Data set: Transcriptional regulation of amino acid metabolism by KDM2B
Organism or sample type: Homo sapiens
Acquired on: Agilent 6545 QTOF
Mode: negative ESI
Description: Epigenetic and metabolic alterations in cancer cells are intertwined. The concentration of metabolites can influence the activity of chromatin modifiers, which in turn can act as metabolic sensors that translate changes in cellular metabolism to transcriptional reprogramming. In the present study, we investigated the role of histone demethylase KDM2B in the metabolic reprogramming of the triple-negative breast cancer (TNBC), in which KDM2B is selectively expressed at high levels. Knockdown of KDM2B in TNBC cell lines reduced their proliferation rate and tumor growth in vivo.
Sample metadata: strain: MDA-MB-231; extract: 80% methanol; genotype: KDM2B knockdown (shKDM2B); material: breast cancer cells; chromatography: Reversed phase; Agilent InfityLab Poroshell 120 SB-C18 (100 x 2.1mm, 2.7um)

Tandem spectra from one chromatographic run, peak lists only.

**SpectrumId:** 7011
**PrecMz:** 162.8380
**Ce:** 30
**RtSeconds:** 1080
          mz    intensity
=========================
     85.9760            1
     88.0075            2
     89.0034            6
     92.9947            5
    114.0552            1
    116.9993            2
    118.9919           19
    123.9427            1
    130.0166            2
    131.0123            3
    142.9906           10
    144.0314            2
    145.0284            2
    162.8380          100
END

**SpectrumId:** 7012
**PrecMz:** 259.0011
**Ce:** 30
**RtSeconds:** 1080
          mz    intensity
=========================
    102.9472           15
    128.0235           16
    129.0197          100
    130.0166           81
    131.0123            6
    146.9372           44
    154.9913           28
    174.9973           47
    192.9899            6
    195.0043           11
    216.0383           26
    217.0332           17
    232.0474            7
    242.0351           19
END

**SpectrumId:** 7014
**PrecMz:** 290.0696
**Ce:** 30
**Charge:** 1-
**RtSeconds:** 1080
          mz    intensity
=========================
    130.0166           56
    131.0122           64
    143.0364            8
    144.0313           73
    145.0282          100
    158.0485            8
    159.0445           12
    186.9995           18
    207.0044            8
    228.9901            8
    244.0293            9
    246.0632           20
    247.0583           11
    272.0576            8
END

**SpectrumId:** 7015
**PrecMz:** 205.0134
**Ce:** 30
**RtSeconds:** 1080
          mz    intensity
=========================
    130.0166            9
    131.0123           21
    158.0108           34
    159.0083          100
    161.0222            2
    205.0131            2
END

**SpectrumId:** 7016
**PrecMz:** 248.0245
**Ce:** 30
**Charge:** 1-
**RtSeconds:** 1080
          mz    intensity
=========================
    102.0036           13
    102.9999           19
    112.9846           14
    173.0275           16
    174.0243           79
    175.0193           53
    201.0215           16
    202.0198          100
    203.0148           69
    218.0309           16
    219.0299           11
    220.0299           16
    221.0266            9
    228.9901           11
END

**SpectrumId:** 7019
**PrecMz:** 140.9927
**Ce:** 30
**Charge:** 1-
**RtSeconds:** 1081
          mz    intensity
=========================
     51.8222           94
     58.2136           90
    120.4054          100
END

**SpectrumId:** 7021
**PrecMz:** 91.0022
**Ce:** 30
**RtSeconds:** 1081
          mz    intensity
=========================
     56.9835           43
     63.5727           43
     70.1400           47
     71.6989          100
     83.9702           48
     86.7402           42
END

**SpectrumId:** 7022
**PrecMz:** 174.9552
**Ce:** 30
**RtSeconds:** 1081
          mz    intensity
=========================
    111.0052            3
    118.9647            8
    146.9609          100
    147.9647            3
    154.9915            6
    160.9763           11
    174.9552           13
END

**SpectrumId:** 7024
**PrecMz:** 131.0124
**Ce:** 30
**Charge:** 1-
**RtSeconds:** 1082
          mz    intensity
=========================
     60.8009           87
     66.1883           98
     66.4090           94
     73.2318           99
    113.0008          100
    113.1445           87
END

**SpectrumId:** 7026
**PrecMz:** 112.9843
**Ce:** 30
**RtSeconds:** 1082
          mz    intensity
=========================
     68.9943          100
     71.1470            8
     97.7189            5
    108.2499            2
    112.9848            6
END

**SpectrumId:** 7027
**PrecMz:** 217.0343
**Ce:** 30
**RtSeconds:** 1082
          mz    intensity
=========================
     86.0085            6
     87.0050            6
    113.0030            1
    143.0349            6
    144.0314           17
    152.9959            2
    171.0302           16
    172.0274           50
    174.0439            1
    197.0032            2
    199.0249            2
    200.0186            3
    217.0328          100
END

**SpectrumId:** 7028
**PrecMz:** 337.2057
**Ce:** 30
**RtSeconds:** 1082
          mz    intensity
=========================
     72.9739            1
     96.9584            4
    193.0077            1
    204.9881            1
    213.0136            1
    228.9901            1
    232.9852            4
    247.0693            1
    252.9900            1
    256.9832            1
    264.9882            1
    276.9927            2
    316.9870            2
    337.2090          100
END

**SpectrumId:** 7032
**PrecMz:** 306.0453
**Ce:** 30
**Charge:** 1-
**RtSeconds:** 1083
          mz    intensity
=========================
    130.0166           10
    131.0122           22
    145.0284           14
    173.0265           15
    174.0242           81
    175.0192          100
    234.1878           12
    244.0293            8
    262.0392           17
    263.0352            8
    266.9879           13
    287.0388           24
    288.0337           63
    289.0324           21
END

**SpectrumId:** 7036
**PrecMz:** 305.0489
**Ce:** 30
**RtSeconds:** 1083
          mz    intensity
=========================
    130.0166           13
    131.0123           11
    145.0286           18
    173.0271           37
    174.0243          100
    175.0195           42
    234.1880           15
    244.0256           10
    244.9834           15
    261.0436           12
    262.0381           15
    264.9911           15
    287.0397           55
    288.0340           40
END

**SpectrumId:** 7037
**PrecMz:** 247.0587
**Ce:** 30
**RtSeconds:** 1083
          mz    intensity
=========================
    101.0209            8
    102.0036            8
    102.9997           11
    173.0268           28
    174.0224           48
    176.9971            9
    201.0216           28
    202.0199           63
    206.9874           10
    218.0315           13
    219.0299           10
    220.0295            9
    226.9928           18
    247.0583          100
END

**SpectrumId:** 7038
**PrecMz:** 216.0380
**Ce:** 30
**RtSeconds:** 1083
          mz    intensity
=========================
     85.0125            3
     86.0085           10
     87.0051            6
    113.0030            2
    130.0152            4
    143.0347           16
    152.9959            6
    166.9917            2
    170.0333            6
    171.0304           50
    194.9862            3
    197.0032            5
    199.0223            5
    216.0384          100
END

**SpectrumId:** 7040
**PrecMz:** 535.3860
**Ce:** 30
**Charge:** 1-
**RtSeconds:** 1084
          mz    intensity
=========================
     56.9904            3
     71.0072            6
     82.8867            3
     94.9787           21
    122.9746            6
    165.1929            3
    279.9546            3
    489.3789          100
    490.3868           21
END

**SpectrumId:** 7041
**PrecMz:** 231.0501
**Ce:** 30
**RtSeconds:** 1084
          mz    intensity
=========================
     70.9697            2
     86.0086            5
     87.0050            5
     99.9242            5
    100.0248            3
    101.0209            3
    115.9193            3
    144.9225            2
    187.8707            2
    190.9915            2
    200.0194            2
    210.9992            5
    214.0346            2
    231.0515          100
END

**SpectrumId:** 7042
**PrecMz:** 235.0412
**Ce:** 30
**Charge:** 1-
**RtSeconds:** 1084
          mz    intensity
=========================
     89.0035           26
    102.0036           17
    102.9998          100
    131.0123           10
    145.0284           11
    151.0175            8
    174.0243            9
    188.0395           26
    189.0365           46
    194.9862           11
    214.9943           20
    217.0334           24
    218.0317           26
    235.0434           13
END

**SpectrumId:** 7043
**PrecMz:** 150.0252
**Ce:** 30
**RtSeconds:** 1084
          mz    intensity
=========================
     92.9275           10
    104.0195           54
    105.0157          100
    130.0166           25
    131.0117           30
END

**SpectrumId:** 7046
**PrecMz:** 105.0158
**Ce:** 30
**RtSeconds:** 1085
          mz    intensity
=========================
     52.3082           73
     56.6706           78
     57.8150           82
     59.0228           75
     69.6440           81
     72.6850           71
     72.9774           80
     73.5299          100
     75.7874           74
     80.1649           91
     96.7622           70
END

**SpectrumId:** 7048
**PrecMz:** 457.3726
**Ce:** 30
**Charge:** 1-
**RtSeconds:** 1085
          mz    intensity
=========================
    131.0151            2
    255.2338            1
    295.2462           10
    313.2578           20
    314.2589            2
    331.2686           23
    332.2715            3
    367.3063           11
    368.3026            1
    385.3156           61
    386.3148            8
    457.3708          100
END

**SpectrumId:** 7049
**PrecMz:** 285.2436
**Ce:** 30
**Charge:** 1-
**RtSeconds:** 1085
          mz    intensity
=========================
     71.9941            2
    137.0004            3
    142.9537            2
    157.0077            4
    178.9927            3
    180.9922            3
    200.9969            2
    216.9874            3
    220.9830            1
    239.2380           33
    240.2412            3
    244.9830            8
    264.9911            7
    285.2444          100
END

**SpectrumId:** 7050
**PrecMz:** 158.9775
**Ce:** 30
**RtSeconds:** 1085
          mz    intensity
=========================
     86.9921            3
     92.9947            3
    102.9869            7
    114.9873           10
    130.0166           38
    131.0123          100
    131.9834            4
    138.9993            2
    149.0237            3
END

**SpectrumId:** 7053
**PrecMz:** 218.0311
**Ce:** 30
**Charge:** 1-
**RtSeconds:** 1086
          mz    intensity
=========================
     86.0086            3
     87.0051            7
    135.0057            1
    143.0348            1
    144.0314            9
    145.0285           10
    171.0306            3
    172.0275           29
    173.0224           30
    175.0390            1
    198.9823            1
    200.0194            2
    201.0159            2
    218.0310          100
END

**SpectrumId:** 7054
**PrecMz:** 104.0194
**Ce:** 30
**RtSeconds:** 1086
          mz    intensity
=========================
     55.8014           78
     61.5744           91
     65.5238           90
     77.4365           81
     83.9461           73
     90.2614           75
     97.7217          100
    102.4300           92
END

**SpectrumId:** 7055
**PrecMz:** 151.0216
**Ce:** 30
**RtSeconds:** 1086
          mz    intensity
=========================
    104.0196           17
    105.0159          100
    125.0932            6
    130.0166           14
    131.0118           51
    131.8972            6
END

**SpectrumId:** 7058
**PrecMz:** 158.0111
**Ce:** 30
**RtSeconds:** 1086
          mz    intensity
=========================
     68.9942            2
     87.0051            2
     92.9947            4
    102.9878            9
    113.0019            2
    114.9871           12
    129.0197           11
    130.0165          100
    131.0121           95
    144.9986            2
    158.0108           20
END

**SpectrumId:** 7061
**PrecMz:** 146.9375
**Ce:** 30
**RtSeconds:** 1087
          mz    intensity
=========================
     51.4817           37
     53.7381           41
     57.0051           41
     71.5781          100
    102.9472           77
    107.7305           36
END

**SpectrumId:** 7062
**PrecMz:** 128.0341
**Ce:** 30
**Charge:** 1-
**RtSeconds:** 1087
          mz    intensity
=========================
     60.4672           24
     65.8753           22
     70.3870          100
     81.0816           23
     84.4429           23
     94.6505           21
     97.7189           66
     98.0616           22
    105.4551           22
    128.0344           54
END

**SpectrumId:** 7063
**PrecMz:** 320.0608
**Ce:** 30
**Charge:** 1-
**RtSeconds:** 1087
          mz    intensity
=========================
    130.0152           22
    131.0123           24
    145.0284           18
    174.0243           70
    175.0191           78
    188.0397           45
    189.0354           58
    214.9942           24
    245.0230           18
    287.0395           18
    288.0338           28
    301.0521           22
    302.0500          100
    303.0487           21
END

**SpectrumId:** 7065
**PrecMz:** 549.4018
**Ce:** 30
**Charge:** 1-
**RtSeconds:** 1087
          mz    intensity
=========================
     71.4622           21
     97.7208           12
    114.3828           10
    122.2214           10
    135.7122           11
    145.8052           10
    199.2649           12
    248.0298           13
    283.3756           12
    400.6443           11
    503.3934          100
    504.4012           28
END

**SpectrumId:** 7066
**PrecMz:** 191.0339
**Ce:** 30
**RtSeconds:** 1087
          mz    intensity
=========================
     58.9932           13
     87.9236            6
    102.9472          100
    103.9190            5
    105.0158            3
    111.0074            3
    127.0168            2
    130.0166            3
    142.9910            2
    146.9372           34
    160.8422            2
    170.9876            6
END

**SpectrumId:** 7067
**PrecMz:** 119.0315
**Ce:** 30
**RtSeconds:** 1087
          mz    intensity
=========================
     53.7916           79
     65.8074          100
     72.9745           79
     88.3972           82
     95.6949           91
END

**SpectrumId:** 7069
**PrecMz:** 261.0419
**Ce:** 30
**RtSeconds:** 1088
          mz    intensity
=========================
    129.0198           26
    130.0166          100
    131.0123           62
    216.0358            3
    217.0329           18
    218.0310           26
    219.0273            4
    243.0308           10
    244.0291            9
    261.0436           10
END

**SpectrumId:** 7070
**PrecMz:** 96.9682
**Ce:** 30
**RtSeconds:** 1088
          mz    intensity
=========================
     71.7023            4
     78.9574          100
END

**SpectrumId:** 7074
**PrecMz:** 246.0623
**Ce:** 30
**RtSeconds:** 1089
          mz    intensity
=========================
    101.0209            7
    115.0190            5
    173.0271           17
    176.9971            5
    180.9875           10
    200.0247            9
    201.0218           19
    204.9885           11
    217.0329            5
    218.0316           11
    219.0299            7
    224.9939            5
    226.9950            7
    246.0631          100
END

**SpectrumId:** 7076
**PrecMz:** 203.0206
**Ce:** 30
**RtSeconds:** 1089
          mz    intensity
=========================
    129.0198            8
    130.0166           21
    157.0152           36
    158.0108          100
END

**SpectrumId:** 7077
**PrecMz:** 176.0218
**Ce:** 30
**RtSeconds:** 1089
          mz    intensity
=========================
     92.9946           27
    111.0052            6
    113.0007           35
    118.9647           15
    130.0166           13
    131.0129           15
    133.0076            5
    144.0314            6
    146.9609          100
    147.9630            8
    154.9915            6
    156.9909            4
    160.9758           11
    176.0221           13
END

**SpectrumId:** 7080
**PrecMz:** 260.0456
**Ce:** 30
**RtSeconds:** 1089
          mz    intensity
=========================
    128.0233            4
    129.0198           61
    130.0166          100
    131.0123           27
    154.9915            4
    174.9974            4
    216.0386            9
    217.0357           29
    218.0306           10
    242.0352            7
    243.0306           13
    260.0464            7
END

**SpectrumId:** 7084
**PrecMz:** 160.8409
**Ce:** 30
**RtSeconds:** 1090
          mz    intensity
=========================
     86.0092            2
     87.0059            2
     99.0434            2
    104.0196            2
    105.0158            5
    115.9880            2
    116.9273            4
    120.9889            4
    130.0166            2
    131.0123            2
    131.9834            4
    132.9799           11
    146.9592            2
    160.8403          100
END

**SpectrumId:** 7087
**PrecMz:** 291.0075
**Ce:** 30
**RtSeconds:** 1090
          mz    intensity
=========================
    130.0165           21
    131.0123           61
    144.0313           31
    145.0284          100
    159.0445            8
    186.9970           30
    204.9881            5
    207.0042           16
    230.9883            5
    244.0256            5
    246.0631            9
    247.0581           14
    259.0390            5
    270.9797            5
END

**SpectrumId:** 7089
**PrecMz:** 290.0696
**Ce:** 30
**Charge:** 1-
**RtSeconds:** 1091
          mz    intensity
=========================
    130.0165           52
    131.0122           59
    143.0348            8
    144.0313           92
    145.0283          100
    158.0485            9
    159.0443           14
    186.9991           25
    207.0043           10
    244.0293            7
    245.0667            7
    246.0632           25
    247.0585           14
    290.0708           10
END

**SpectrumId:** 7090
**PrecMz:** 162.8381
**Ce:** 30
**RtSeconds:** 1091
          mz    intensity
=========================
     75.1067            1
     89.0034            5
     92.9947            5
    116.9993            2
    118.9917           24
    130.0166            4
    131.0123            3
    132.9639            2
    142.9912           10
    162.8380          100
END

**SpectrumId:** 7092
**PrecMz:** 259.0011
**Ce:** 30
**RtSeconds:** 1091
          mz    intensity
=========================
    102.9472           12
    128.0231           24
    129.0197          100
    130.0165           79
    131.0123            8
    146.9371           38
    154.9912           33
    174.9973           47
    192.9899            7
    195.0043            9
    216.0382           27
    217.0358           17
    238.9923            7
    242.0338           16
END

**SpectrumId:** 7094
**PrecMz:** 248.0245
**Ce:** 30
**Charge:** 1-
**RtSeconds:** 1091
          mz    intensity
=========================
     89.0042            9
    102.0036            9
    103.0007           25
    112.9848           15
    173.0264           22
    174.0240           86
    175.0190           44
    201.0218           22
    202.0194          100
    203.0145           75
    218.0310            9
    219.0268           13
    220.0284           16
    221.0266           12
END

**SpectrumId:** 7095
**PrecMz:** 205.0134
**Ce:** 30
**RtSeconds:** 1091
          mz    intensity
=========================
    130.0166            9
    131.0123           21
    158.0108           36
    159.0083          100
    161.0220            2
    205.0131            2
END

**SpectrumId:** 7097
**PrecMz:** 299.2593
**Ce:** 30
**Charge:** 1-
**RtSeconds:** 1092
          mz    intensity
=========================
     59.0126          100
    238.9923            3
    278.9886            2
    299.2615           26
END

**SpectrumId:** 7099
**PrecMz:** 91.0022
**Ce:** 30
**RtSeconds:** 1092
          mz    intensity
=========================
     71.7006          100
END

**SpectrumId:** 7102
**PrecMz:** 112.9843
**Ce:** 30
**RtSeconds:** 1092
          mz    intensity
=========================
     58.9235            2
     68.9943          100
     75.9020            3
     84.9894            3
    112.9848            4
END

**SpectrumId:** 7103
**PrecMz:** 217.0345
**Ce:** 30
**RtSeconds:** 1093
          mz    intensity
=========================
     86.0084            6
     87.0050            7
    133.0090            1
    143.0351            6
    144.0314           15
    152.9959            2
    171.0304           18
    172.0274           51
    174.0439            1
    176.9971            1
    197.0032            2
    199.0228            3
    200.0194            3
    217.0328          100
END

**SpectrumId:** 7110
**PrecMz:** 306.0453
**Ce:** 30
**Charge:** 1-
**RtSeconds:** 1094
          mz    intensity
=========================
     96.9582           23
    130.0163           18
    131.0119           24
    173.0266           17
    174.0240           96
    175.0190          100
    234.1878           12
    244.0293           11
    262.0375           26
    263.0352           10
    266.9875           17
    287.0388           30
    288.0333           68
    289.0329           23
END

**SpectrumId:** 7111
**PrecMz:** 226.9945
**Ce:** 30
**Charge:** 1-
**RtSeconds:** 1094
          mz    intensity
=========================
     92.9947            9
    130.9824           11
    142.9910           93
    158.9779           15
    162.9975          100
    166.9917            4
    178.9927            5
    181.0084            5
    186.9995           27
    207.0072           13
    226.9950           14
END

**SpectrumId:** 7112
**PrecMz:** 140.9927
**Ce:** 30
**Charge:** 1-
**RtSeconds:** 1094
          mz    intensity
=========================
     55.3296           41
     60.3457           43
     71.5224          100
     82.2074           50
     97.7354           46
    105.2387           51
    109.9949           47
    128.4532           56
    132.6373           49
END

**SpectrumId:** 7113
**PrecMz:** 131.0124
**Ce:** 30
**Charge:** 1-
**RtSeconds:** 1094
          mz    intensity
=========================
     50.2689           84
     75.9371           84
     88.1008           85
     95.8113           98
    125.2074          100
    131.0123           99
END

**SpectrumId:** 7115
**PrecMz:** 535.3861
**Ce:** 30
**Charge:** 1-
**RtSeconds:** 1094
          mz    intensity
=========================
     55.9833            3
     94.9788           14
    122.9746            5
    304.7421            3
    489.3790          100
    490.3865           17
    499.4522            3
END

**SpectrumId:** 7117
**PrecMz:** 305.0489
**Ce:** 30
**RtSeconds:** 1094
          mz    intensity
=========================
    130.0167           22
    131.0119           18
    145.0284           26
    173.0268           43
    174.0241          100
    175.0191           51
    220.9825           12
    234.1872           12
    244.0293           12
    244.9823           15
    262.0367           16
    264.9923           11
    287.0394           54
    288.0335           49
END

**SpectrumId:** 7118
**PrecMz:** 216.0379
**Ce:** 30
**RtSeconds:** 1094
          mz    intensity
=========================
     57.9006            2
     85.0125            3
     86.0086           11
     87.0051            3
    133.0090            2
    143.0349           11
    152.9959            5
    170.0333            5
    171.0303           43
    176.9971            3
    194.9862            3
    197.0032            4
    199.0223            7
    216.0384          100
END

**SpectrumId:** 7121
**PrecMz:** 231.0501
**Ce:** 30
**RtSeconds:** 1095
          mz    intensity
=========================
     70.9714            2
     86.0084            7
     87.0051            5
     99.9243            3
    101.0209            3
    115.9193            3
    116.9273            1
    144.9225            2
    182.9879            2
    187.8707            2
    190.9915            3
    210.9992            3
    213.0402            1
    231.0515          100
END

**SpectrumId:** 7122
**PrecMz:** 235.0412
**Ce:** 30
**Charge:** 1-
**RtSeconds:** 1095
          mz    intensity
=========================
     89.0034           30
    102.0036           16
    102.9999          100
    131.0123           10
    145.0284           14
    150.9999           13
    159.0084           10
    170.9857           10
    174.0243            9
    188.0396           20
    189.0361           54
    214.9944           19
    217.0330           22
    218.0316           33
END

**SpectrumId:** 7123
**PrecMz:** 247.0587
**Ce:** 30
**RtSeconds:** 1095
          mz    intensity
=========================
     87.0051            7
    101.0209           10
    102.0036            9
    102.9999           13
    173.0269           24
    174.0225           34
    176.9971            7
    201.0220           34
    202.0174           50
    218.0309           12
    219.0294           10
    220.0295            7
    226.9926           10
    247.0582          100
END

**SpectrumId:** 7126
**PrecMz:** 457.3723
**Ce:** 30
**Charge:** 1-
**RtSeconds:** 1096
          mz    intensity
=========================
    131.0151            2
    189.0955            2
    283.2625            2
    295.2475            7
    313.2568           18
    314.2589            1
    331.2685           23
    332.2715            2
    367.3041           10
    368.3093            1
    385.3155           57
    386.3143            7
    457.3708          100
END

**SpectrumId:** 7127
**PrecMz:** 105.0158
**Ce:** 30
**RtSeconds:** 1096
          mz    intensity
=========================
     50.4020           55
     71.9929          100
     92.5176           64
END

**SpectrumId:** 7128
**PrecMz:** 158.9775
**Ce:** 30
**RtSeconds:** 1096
          mz    intensity
=========================
     86.9928            4
     92.9947            4
    102.9877           10
    105.0158            2
    114.9874           14
    130.0166           43
    131.0122          100
    131.9834            3
    149.0237            3
END

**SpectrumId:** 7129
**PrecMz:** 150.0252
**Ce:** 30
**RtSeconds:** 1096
          mz    intensity
=========================
     58.9931            8
     68.9942            8
     76.8740            6
     78.9987            6
     91.9045            6
    103.8839            6
    104.0196           63
    105.0157          100
    130.0155           32
    131.0121           56
END

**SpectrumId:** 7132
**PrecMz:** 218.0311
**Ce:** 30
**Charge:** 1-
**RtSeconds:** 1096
          mz    intensity
=========================
     86.0085            3
     87.0052            6
    143.0348            1
    144.0315            9
    145.0282            8
    171.0302            2
    172.0274           27
    173.0226           29
    174.0417            1
    175.0390            1
    200.0194            2
    201.0186            1
    218.0310          100
END

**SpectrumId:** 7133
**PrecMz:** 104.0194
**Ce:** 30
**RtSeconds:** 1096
          mz    intensity
=========================
     56.1702           69
     63.5819           69
     72.1612          100
     97.7189           82
END

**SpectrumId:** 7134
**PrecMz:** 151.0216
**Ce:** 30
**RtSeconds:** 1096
          mz    intensity
=========================
     55.0136            5
     58.9931            6
    104.0196           15
    105.0158          100
    126.0233            5
    130.0166            6
    131.0119           45
END

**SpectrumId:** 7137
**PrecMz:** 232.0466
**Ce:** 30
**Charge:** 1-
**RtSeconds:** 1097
          mz    intensity
=========================
     86.0085            2
     87.0051            5
     99.9243            2
    100.0248            1
    101.0211            3
    102.0036            3
    102.9997            1
    115.9193            2
    116.9273            1
    187.0430            2
    192.9899            1
    200.0194            1
    201.0159            1
    232.0474          100
END

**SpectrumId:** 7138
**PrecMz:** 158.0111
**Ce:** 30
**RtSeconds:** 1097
          mz    intensity
=========================
     58.9996            2
     68.9942            2
     86.9928            4
     92.9947            6
    102.9876           10
    105.0158            3
    113.0019            3
    114.9875           16
    129.0194            9
    130.0165          100
    131.0121           94
    144.9986            2
    158.0107           21
END

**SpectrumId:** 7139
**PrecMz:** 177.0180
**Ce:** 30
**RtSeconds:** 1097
          mz    intensity
=========================
     92.9945           81
    102.0036           11
    113.0005          100
    130.0166           11
    131.0133           37
    132.0122           49
    141.8673            7
    145.0284            7
    147.0083            7
    147.9647            5
    148.9650            6
    177.0169           36
END

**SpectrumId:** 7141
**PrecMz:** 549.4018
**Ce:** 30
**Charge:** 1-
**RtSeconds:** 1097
          mz    intensity
=========================
    123.0148           13
    232.0810           12
    503.3943          100
    504.4012           15
END

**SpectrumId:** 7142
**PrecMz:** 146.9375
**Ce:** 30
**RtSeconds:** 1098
          mz    intensity
=========================
     51.3143           75
     56.7127           59
     58.7835           61
     65.8363           55
    102.9482          100
    120.6199           71
    127.6163           65
END

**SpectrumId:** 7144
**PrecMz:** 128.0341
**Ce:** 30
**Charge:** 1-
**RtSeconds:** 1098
          mz    intensity
=========================
     57.7146           58
     64.2737           55
     65.4659           69
     71.4640           98
     97.7226           85
    128.0344          100
END

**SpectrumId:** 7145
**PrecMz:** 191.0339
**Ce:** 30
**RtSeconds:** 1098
          mz    intensity
=========================
     58.9932           15
     87.9238            6
    102.9472          100
    103.9194            5
    111.0074            4
    127.0168            2
    130.0165            6
    142.9910            2
    146.9372           35
    160.8419            7
    170.9857            8
END

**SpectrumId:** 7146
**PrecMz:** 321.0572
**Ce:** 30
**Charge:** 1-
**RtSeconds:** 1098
          mz    intensity
=========================
    131.0120           46
    174.0243           36
    175.0196          100
    188.0394           22
    189.0356           60
    216.9904           35
    236.9934           15
    240.9882           15
    260.9956           20
    288.0338           14
    289.0333           21
    300.9876           17
    302.0504           38
    303.0487           37
END

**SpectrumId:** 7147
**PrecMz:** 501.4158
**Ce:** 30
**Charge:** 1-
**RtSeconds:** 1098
          mz    intensity
=========================
    189.0363           26
    217.0329          100
    218.0310           84
    296.9961           30
    316.1696           24
    317.0031           42
    337.0035           39
    380.1878           25
END

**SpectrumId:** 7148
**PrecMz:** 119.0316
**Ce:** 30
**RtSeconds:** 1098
          mz    intensity
=========================
     64.9609           86
     69.7682          100
    103.2709           97
    116.2432           97
END

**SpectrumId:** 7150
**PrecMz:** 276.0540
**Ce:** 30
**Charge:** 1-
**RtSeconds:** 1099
          mz    intensity
=========================
    129.0198            7
    130.0166           69
    131.0123          100
    143.0351            4
    144.0313           34
    145.0283           48
    192.9900            7
    231.0515            6
    232.0473           27
    233.0427           16
    244.0288            4
    258.0448            9
    259.0380            3
    276.0546            9
END

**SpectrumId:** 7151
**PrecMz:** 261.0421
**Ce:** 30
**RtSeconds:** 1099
          mz    intensity
=========================
    129.0198           25
    130.0166          100
    131.0123           60
    216.0384            3
    217.0357           17
    218.0309           25
    219.0265            3
    243.0306            9
    244.0291            8
    261.0436           10
END

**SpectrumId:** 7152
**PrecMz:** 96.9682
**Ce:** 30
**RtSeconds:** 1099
          mz    intensity
=========================
     71.7023            4
     78.9574          100
     79.9556            3
END

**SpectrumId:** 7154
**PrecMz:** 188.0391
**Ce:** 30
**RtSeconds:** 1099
          mz    intensity
=========================
     57.9968           32
     58.9931           41
     72.9751           20
    100.9526          100
    141.8673           23
    144.9423           44
    166.9917           37
END

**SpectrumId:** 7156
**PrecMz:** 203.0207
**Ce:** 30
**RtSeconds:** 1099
          mz    intensity
=========================
    129.0197            8
    130.0166           19
    157.0152           35
    158.0108          100
    160.0263            2
END

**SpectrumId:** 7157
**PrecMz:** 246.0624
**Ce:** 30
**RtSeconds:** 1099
          mz    intensity
=========================
     87.0051            4
    101.0209            7
    102.0036            3
    173.0274           12
    176.9971            4
    180.9878           10
    201.0216           16
    204.9877            8
    217.0329            3
    218.0319            8
    219.0268            3
    224.9971            3
    226.9950            3
    246.0631          100
END

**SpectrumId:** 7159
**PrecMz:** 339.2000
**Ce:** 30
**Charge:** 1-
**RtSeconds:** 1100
          mz    intensity
=========================
     83.9009            1
    121.1203            1
    230.8717            1
    232.9857            1
    254.9864            2
    278.9841            3
    298.9917            2
    339.2026          100
END

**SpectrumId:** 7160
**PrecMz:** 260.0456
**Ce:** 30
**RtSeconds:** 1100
          mz    intensity
=========================
    128.0233            5
    129.0198           58
    130.0166          100
    131.0122           31
    154.9910            3
    174.9972            5
    216.0383           11
    217.0357           27
    218.0308            8
    242.0353            8
    243.0309           12
    260.0464            8
END

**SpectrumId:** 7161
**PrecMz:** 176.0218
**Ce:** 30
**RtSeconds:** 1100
          mz    intensity
=========================
     75.0247            2
     92.9947           16
    111.0052            3
    113.0007           20
    118.9649           13
    130.0166            5
    131.0131            8
    144.0314            2
    145.0284            2
    146.9608          100
    147.9630            4
    154.9915            4
    160.9756           11
    176.0221            7
END

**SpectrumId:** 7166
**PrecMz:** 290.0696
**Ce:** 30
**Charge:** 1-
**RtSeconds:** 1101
          mz    intensity
=========================
    129.0198            8
    130.0166           43
    131.0122           59
    143.0348            8
    144.0313           73
    145.0284          100
    158.0479            9
    159.0444           10
    186.9969           14
    207.0037            9
    244.0293            8
    246.0637           23
    247.0582           15
    258.0454            7
END

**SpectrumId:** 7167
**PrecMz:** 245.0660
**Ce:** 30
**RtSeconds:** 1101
          mz    intensity
=========================
     86.0092            4
     87.0075            4
    100.0248            6
    101.0209            9
    115.0190            4
    172.0317            5
    180.9879           54
    200.0247            8
    201.9545            4
    204.9885           51
    217.0329            7
    218.0310           11
    224.9973           28
    245.0665          100
END

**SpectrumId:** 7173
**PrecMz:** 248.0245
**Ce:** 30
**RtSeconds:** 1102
          mz    intensity
=========================
    102.0039           10
    102.9999           18
    156.0123            8
    173.0270           16
    174.0242           75
    175.0192           48
    201.0215           21
    202.0198          100
    203.0148           60
    217.0338            8
    218.0310           10
    219.0291           12
    220.0297           13
    228.9901            7
END

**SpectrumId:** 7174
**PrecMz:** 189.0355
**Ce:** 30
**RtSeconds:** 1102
          mz    intensity
=========================
     57.9968           57
     58.9932          100
     87.9277           10
    100.9520           87
    101.9507           60
    143.8626           15
    144.0314           12
    144.9423           22
    145.9405           19
    169.0075           17
END
